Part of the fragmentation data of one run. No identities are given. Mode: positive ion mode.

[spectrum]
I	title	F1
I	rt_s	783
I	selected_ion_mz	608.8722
158.9603 <30>
200.9497 <69>
226.9494 <33>
242.9181 <26>
265.9596 <28>
270.9764 <21>
294.9370 <22>
336.9257 <100>
404.9133 <55>
515.8881 <20>

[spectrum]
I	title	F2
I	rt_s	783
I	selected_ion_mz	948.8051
226.9511 <100>
242.9216 <25>
430.9095 <27>
472.8898 <17>
540.8865 <17>
608.8817 <17>
676.8657 <20>
744.8461 <36>
812.8391 <34>
945.7145 <17>

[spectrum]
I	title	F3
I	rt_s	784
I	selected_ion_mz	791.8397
158.9613 <39>
226.9496 <100>
362.9267 <26>
363.9279 <23>
382.9196 <11>
419.1712 <11>
430.9138 <34>
469.9139 <13>
498.8969 <15>
702.8688 <20>

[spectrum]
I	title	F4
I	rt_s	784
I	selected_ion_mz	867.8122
158.9678 <17>
226.9480 <100>
227.9522 <17>
295.1079 <13>
362.9309 <21>
430.9117 <50>
432.9407 <13>
472.9016 <13>
498.9007 <15>
800.8652 <14>

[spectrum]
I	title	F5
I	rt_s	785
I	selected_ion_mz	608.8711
90.9764 <6>
106.9487 <7>
158.9617 <7>
200.9517 <100>
201.9530 <6>
226.9512 <29>
242.9235 <7>
336.9288 <11>
446.8909 <7>
606.4108 <6>

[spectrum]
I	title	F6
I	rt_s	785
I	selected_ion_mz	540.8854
158.9601 <11>
200.9518 <100>
226.9507 <21>
232.9060 <7>
242.9288 <8>
265.9645 <12>
267.9897 <7>
336.9247 <11>
475.3345 <6>
538.3157 <7>

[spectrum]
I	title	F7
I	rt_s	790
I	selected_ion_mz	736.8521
158.9779 <13>
226.9711 <100>
227.9778 <9>
294.9678 <18>
362.9586 <39>
430.9545 <39>
498.9494 <20>
566.9404 <25>
634.9364 <13>
702.9318 <9>

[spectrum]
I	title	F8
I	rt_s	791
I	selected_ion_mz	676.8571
226.9728 <75>
242.9428 <38>
336.9578 <100>
362.9584 <40>
404.9512 <88>
472.9472 <41>
498.9467 <24>
540.9418 <27>
566.9432 <20>
582.9266 <23>

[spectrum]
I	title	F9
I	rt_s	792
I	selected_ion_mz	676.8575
158.9784 <18>
200.9697 <100>
226.9697 <36>
242.9481 <17>
310.9393 <12>
336.9572 <50>
362.9597 <35>
404.9559 <11>
430.9511 <14>
446.9357 <13>

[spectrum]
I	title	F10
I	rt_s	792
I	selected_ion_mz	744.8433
158.9790 <26>
200.9680 <42>
226.9724 <86>
242.9492 <34>
336.9550 <66>
362.9644 <26>
404.9536 <35>
430.9525 <59>
472.9465 <100>
540.9388 <84>

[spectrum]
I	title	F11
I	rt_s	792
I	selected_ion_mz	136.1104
91.0682 <7>
103.0625 <10>
106.0756 <10>
119.0898 <9>
120.0912 <16>
121.0088 <10>
121.0977 <100>
122.1037 <18>
126.9630 <4>
134.1101 <10>

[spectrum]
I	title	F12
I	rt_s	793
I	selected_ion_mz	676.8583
158.9805 <27>
200.9776 <31>
226.9773 <68>
336.9628 <70>
362.9648 <43>
378.9397 <20>
404.9595 <73>
405.9597 <16>
472.9549 <100>
540.9561 <24>

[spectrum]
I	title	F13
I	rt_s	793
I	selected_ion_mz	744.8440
158.9780 <34>
200.9731 <100>
226.9759 <92>
242.9504 <23>
336.9641 <83>
362.9620 <23>
404.9625 <20>
430.9704 <40>
472.9530 <32>
582.9468 <19>

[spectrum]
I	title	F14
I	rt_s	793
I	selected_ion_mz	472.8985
135.0216 <14>
158.9791 <21>
200.9720 <100>
221.9587 <12>
226.9724 <26>
272.9754 <12>
292.9361 <14>
314.9666 <13>
411.2971 <12>
429.2574 <12>

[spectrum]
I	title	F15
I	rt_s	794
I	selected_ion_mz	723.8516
158.9793 <18>
226.9738 <100>
312.9459 <11>
336.9680 <20>
362.9688 <33>
430.9675 <24>
431.9543 <11>
498.9674 <11>
608.9514 <14>
676.9432 <18>

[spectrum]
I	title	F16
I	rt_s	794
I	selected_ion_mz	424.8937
152.9692 <11>
158.9792 <15>
188.9881 <12>
191.0871 <9>
220.9583 <100>
224.9459 <11>
250.9590 <12>
262.1802 <12>
288.9544 <17>
350.9441 <14>

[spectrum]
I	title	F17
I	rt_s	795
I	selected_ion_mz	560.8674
158.9804 <41>
220.9584 <91>
221.9707 <9>
226.9770 <18>
242.9505 <10>
282.9399 <10>
288.9547 <100>
310.9214 <8>
356.9459 <12>
455.4426 <9>

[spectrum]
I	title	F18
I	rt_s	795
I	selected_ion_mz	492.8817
90.9879 <8>
158.9804 <10>
220.9579 <100>
222.9206 <7>
226.9742 <9>
228.9517 <7>
288.9541 <44>
350.9382 <10>
358.1131 <8>
491.3551 <7>

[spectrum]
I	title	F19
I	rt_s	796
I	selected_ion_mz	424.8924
90.9889 <20>
151.1306 <12>
214.9392 <17>
220.9596 <100>
232.9580 <17>
234.9514 <12>
250.9728 <11>
255.1616 <13>
288.9013 <11>
288.9534 <14>

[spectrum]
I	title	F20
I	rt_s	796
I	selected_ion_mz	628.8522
158.9788 <10>
216.9593 <9>
220.9568 <26>
226.9764 <28>
288.9532 <100>
292.9444 <12>
418.9427 <10>
467.8889 <11>
481.0550 <12>
564.9001 <10>

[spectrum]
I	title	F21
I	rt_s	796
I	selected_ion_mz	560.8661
158.9802 <25>
220.9595 <78>
249.2196 <11>
262.9522 <12>
288.9565 <100>
289.9555 <13>
290.9634 <15>
304.9415 <9>
350.9249 <14>
355.9372 <11>

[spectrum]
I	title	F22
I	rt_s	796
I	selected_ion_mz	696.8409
135.0223 <12>
158.9809 <11>
226.9748 <39>
242.9501 <12>
288.9537 <100>
289.9577 <20>
307.2207 <12>
356.9419 <32>
416.9046 <12>
424.9407 <29>

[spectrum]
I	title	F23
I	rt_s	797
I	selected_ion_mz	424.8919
120.0877 <11>
161.0383 <13>
206.9518 <11>
212.9211 <11>
220.9592 <100>
222.9694 <11>
232.9520 <18>
233.0031 <17>
288.9532 <13>
319.3033 <11>

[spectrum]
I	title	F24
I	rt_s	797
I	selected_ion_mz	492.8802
158.9847 <33>
220.9598 <85>
221.9679 <18>
226.9748 <41>
236.9480 <16>
242.9753 <18>
250.9762 <20>
288.9527 <100>
359.0421 <18>
394.9760 <19>

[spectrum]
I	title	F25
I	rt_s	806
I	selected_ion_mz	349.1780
130.9312 <21>
158.9254 <24>
188.9098 <22>
200.8664 <25>
218.8675 <20>
227.8616 <20>
249.9141 <24>
256.9092 <22>
298.9122 <21>
349.1754 <100>

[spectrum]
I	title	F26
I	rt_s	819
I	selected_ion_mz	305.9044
121.1029 <81>
175.0373 <85>
181.9125 <84>
184.8826 <88>
186.0209 <97>
240.9993 <93>
248.9107 <88>
249.9165 <94>
260.9307 <100>
262.9309 <82>

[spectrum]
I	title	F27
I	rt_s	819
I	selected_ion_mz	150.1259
91.0538 <4>
107.0742 <4>
115.0541 <3>
120.0802 <18>
134.0952 <73>
135.1039 <100>
136.1081 <18>
150.1272 <15>

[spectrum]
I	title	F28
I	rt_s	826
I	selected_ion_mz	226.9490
98.9809 <23>
100.9564 <18>
101.9494 <100>
116.9744 <17>
126.9941 <18>
158.9603 <16>
160.9033 <19>
163.9214 <17>
166.9419 <20>
214.8957 <18>

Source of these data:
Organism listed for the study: Scleractinia
Instrument: maXis
Preparation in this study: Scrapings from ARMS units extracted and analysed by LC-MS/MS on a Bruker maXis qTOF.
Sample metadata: method: maXis qTOF LC-MS; material: ARMS unit scrapings; setting: coral reef with pH gradient, Papua New Guinea
Study: Papua New Guinea pH gradient ARMS
